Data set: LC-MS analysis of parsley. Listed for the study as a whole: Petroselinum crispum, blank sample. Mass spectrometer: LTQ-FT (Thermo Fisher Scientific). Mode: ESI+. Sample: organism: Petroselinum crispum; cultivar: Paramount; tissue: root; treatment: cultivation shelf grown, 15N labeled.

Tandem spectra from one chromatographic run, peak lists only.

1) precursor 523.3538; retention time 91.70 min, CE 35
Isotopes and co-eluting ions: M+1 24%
505.425 : 100, 506.535 : 92, 185.098 : 50, 186.040 : 9

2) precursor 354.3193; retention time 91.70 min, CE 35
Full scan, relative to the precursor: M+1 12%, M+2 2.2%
313.226 : 100, 331.081 : 48, 336.290 : 13, 295.286 : 5
129.017 : 3, 326.348 : 3

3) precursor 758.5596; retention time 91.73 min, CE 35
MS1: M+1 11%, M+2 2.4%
739.595 : 100, 741.097 : 65, 496.234 : 59, 521.473 : 34
500.774 : 33, 730.379 : 28, 699.894 : 28, 577.424 : 26
609.540 : 26, 595.290 : 23, 568.351 : 21, 480.326 : 21
563.620 : 21, 584.695 : 20

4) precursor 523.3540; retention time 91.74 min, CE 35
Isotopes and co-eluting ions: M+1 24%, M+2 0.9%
506.517 : 100, 505.397 : 91, 184.961 : 53, 186.083 : 5

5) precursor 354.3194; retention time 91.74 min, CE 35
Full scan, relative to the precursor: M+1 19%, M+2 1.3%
313.218 : 100, 331.111 : 47, 336.388 : 9, 295.250 : 6
128.978 : 2

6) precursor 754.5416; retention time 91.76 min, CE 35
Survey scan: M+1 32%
736.352 : 100, 583.862 : 52, 496.478 : 50, 556.461 : 42
694.574 : 32, 572.778 : 28, 634.840 : 27, 692.463 : 24
588.370 : 21, 710.209 : 21, 690.379 : 21, 499.261 : 15
699.197 : 14, 232.275 : 14

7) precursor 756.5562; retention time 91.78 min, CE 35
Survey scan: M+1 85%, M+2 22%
738.343 : 100, 737.395 : 77, 712.450 : 71, 695.699 : 66
487.519 : 53, 461.359 : 51, 511.011 : 40, 720.505 : 35
643.418 : 33, 386.108 : 24, 323.175 : 22, 508.621 : 22
602.072 : 22, 467.336 : 20

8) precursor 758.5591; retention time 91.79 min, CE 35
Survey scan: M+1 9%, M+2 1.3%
740.222 : 100, 678.298 : 33, 502.161 : 28, 712.993 : 23
673.203 : 22, 460.954 : 19, 696.170 : 18, 504.465 : 17
603.481 : 16, 725.887 : 15, 453.104 : 14, 355.170 : 13
359.014 : 13, 469.471 : 13

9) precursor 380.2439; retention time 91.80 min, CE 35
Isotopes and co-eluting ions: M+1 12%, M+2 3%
344.986 : 100, 362.695 : 67, 361.839 : 25, 370.785 : 17
305.800 : 16, 190.094 : 16, 243.142 : 16, 211.059 : 13
334.773 : 12, 225.142 : 12, 303.123 : 12, 213.052 : 10
215.081 : 10, 339.102 : 10

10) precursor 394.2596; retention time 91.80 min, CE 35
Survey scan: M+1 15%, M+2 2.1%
243.088 : 100, 225.129 : 95, 359.032 : 65, 348.277 : 45
299.189 : 41, 345.152 : 36, 375.947 : 33, 302.898 : 27
261.156 : 24, 141.113 : 14, 159.030 : 12, 183.067 : 10
317.374 : 10, 304.264 : 9

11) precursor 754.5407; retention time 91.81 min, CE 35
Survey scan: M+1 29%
736.201 : 100, 709.361 : 17, 537.203 : 14, 613.676 : 13
695.563 : 11, 713.066 : 11, 722.131 : 10, 461.431 : 8
234.952 : 8, 665.365 : 8, 560.728 : 8, 719.338 : 8
463.403 : 7, 710.452 : 7

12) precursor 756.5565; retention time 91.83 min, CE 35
738.381 : 100, 500.486 : 71, 710.357 : 38, 532.537 : 33
518.491 : 30, 661.407 : 23, 714.235 : 20, 443.956 : 20
712.424 : 19, 626.577 : 17, 409.985 : 17, 558.680 : 17
728.555 : 16, 659.994 : 16

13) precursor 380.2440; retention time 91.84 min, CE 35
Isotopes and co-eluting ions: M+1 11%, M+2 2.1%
345.036 : 100, 362.399 : 77, 363.204 : 35, 361.403 : 22
231.035 : 19, 225.040 : 17, 282.246 : 11, 331.242 : 10
160.030 : 9, 121.045 : 9, 295.237 : 9, 370.710 : 9
322.172 : 8, 280.166 : 7

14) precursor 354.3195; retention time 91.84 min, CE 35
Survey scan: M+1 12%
313.270 : 100, 331.126 : 40, 336.260 : 11, 295.110 : 9
326.308 : 3, 337.311 : 3

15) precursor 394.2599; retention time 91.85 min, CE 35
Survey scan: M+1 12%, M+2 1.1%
225.166 : 100, 243.131 : 76, 359.020 : 47, 348.384 : 37
376.329 : 32, 261.117 : 27, 302.802 : 25, 168.936 : 16
197.092 : 12, 299.118 : 10, 345.047 : 8, 377.288 : 7
155.114 : 7, 187.094 : 7

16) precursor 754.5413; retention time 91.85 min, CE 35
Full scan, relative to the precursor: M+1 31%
693.703 : 100, 736.583 : 99, 599.413 : 44, 710.586 : 29
414.301 : 27, 594.616 : 26, 708.058 : 20, 464.393 : 19
722.392 : 19, 333.079 : 17, 737.581 : 16, 713.537 : 16
497.753 : 16, 613.571 : 16

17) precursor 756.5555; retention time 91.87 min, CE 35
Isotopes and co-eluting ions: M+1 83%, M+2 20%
737.819 : 100, 710.133 : 86, 496.501 : 84, 714.511 : 56
696.190 : 56, 614.529 : 55, 469.100 : 40, 691.120 : 36
707.656 : 30, 665.171 : 30, 738.438 : 30, 724.377 : 28
446.151 : 26, 670.778 : 26

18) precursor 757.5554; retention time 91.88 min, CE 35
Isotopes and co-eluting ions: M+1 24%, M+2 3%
739.443 : 100, 496.271 : 70, 500.497 : 49, 710.071 : 44
478.436 : 41, 738.445 : 32, 724.825 : 27, 267.865 : 24
589.474 : 20, 713.339 : 20, 453.042 : 20, 740.241 : 19
469.350 : 19, 699.738 : 18

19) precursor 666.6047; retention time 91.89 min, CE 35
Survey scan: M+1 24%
648.644 : 100, 522.713 : 86, 283.174 : 47, 642.589 : 47
241.306 : 45, 604.615 : 41, 639.938 : 40, 510.535 : 36
548.425 : 34, 477.068 : 29, 327.378 : 27, 577.728 : 27
631.405 : 25, 446.301 : 25

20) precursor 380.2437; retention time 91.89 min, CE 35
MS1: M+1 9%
362.208 : 100, 344.976 : 28, 261.159 : 24, 334.130 : 18
363.067 : 16, 214.793 : 14, 343.214 : 14, 339.079 : 12
321.225 : 12, 352.375 : 12, 302.814 : 10, 285.311 : 10
231.230 : 10, 194.111 : 9

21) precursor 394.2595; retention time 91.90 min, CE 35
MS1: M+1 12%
225.174 : 100, 243.134 : 92, 376.425 : 62, 348.315 : 41
358.920 : 38, 261.189 : 37, 334.074 : 35, 377.230 : 23
169.133 : 21, 362.334 : 19, 183.104 : 13, 253.073 : 13
158.939 : 12, 345.215 : 11

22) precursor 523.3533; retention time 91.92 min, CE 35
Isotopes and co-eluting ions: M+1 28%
505.376 : 100, 184.940 : 29

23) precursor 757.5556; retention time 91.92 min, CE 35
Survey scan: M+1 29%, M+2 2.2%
739.420 : 100, 738.528 : 42, 500.378 : 33, 741.338 : 33
496.507 : 22, 672.106 : 22, 691.534 : 20, 489.299 : 20
391.411 : 19, 557.156 : 17, 431.250 : 16, 700.718 : 16
562.456 : 16, 495.453 : 16

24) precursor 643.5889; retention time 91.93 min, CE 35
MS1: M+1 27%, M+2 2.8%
625.430 : 100, 585.522 : 24, 299.300 : 19, 429.274 : 17
497.235 : 13, 584.450 : 12, 611.861 : 12, 379.372 : 11
618.346 : 9, 389.166 : 9, 553.127 : 8, 435.221 : 8
626.373 : 8, 383.416 : 7

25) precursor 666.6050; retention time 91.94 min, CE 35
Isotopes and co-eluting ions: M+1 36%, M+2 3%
648.436 : 100, 630.655 : 66, 460.042 : 32, 463.086 : 25
568.706 : 24, 649.415 : 23, 465.271 : 19, 444.522 : 19
604.182 : 19, 303.356 : 18, 574.204 : 18, 612.547 : 16
435.507 : 15, 517.748 : 15

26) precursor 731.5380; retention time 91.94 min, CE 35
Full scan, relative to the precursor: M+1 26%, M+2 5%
713.294 : 100, 397.359 : 41, 671.764 : 34, 497.498 : 34
653.986 : 30, 451.297 : 30, 475.416 : 24, 465.563 : 23
681.264 : 22, 493.569 : 21, 655.648 : 21, 506.557 : 17
477.456 : 17, 619.731 : 16

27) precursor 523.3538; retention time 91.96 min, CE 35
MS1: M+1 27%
505.390 : 100, 184.956 : 29

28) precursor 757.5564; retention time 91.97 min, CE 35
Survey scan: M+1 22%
739.540 : 100, 497.596 : 49, 738.604 : 33, 496.312 : 29
500.396 : 25, 711.670 : 24, 659.897 : 22, 419.193 : 21
683.362 : 20, 585.475 : 17, 681.470 : 16, 583.393 : 14
658.483 : 14, 441.426 : 13

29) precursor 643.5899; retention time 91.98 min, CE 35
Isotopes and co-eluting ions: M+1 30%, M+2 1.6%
625.524 : 100, 612.799 : 10, 237.221 : 7, 544.562 : 7
315.365 : 7, 580.462 : 7, 621.604 : 6, 379.804 : 6
613.781 : 6, 187.074 : 6, 565.512 : 6, 361.318 : 5
611.166 : 5, 307.997 : 5

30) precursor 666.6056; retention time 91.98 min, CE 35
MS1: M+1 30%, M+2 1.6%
648.338 : 100, 490.662 : 86, 649.249 : 81, 513.101 : 66
606.562 : 66, 608.496 : 60, 398.679 : 59, 626.538 : 59
500.429 : 59, 568.876 : 52, 410.214 : 51, 644.712 : 48
651.598 : 48, 493.574 : 44
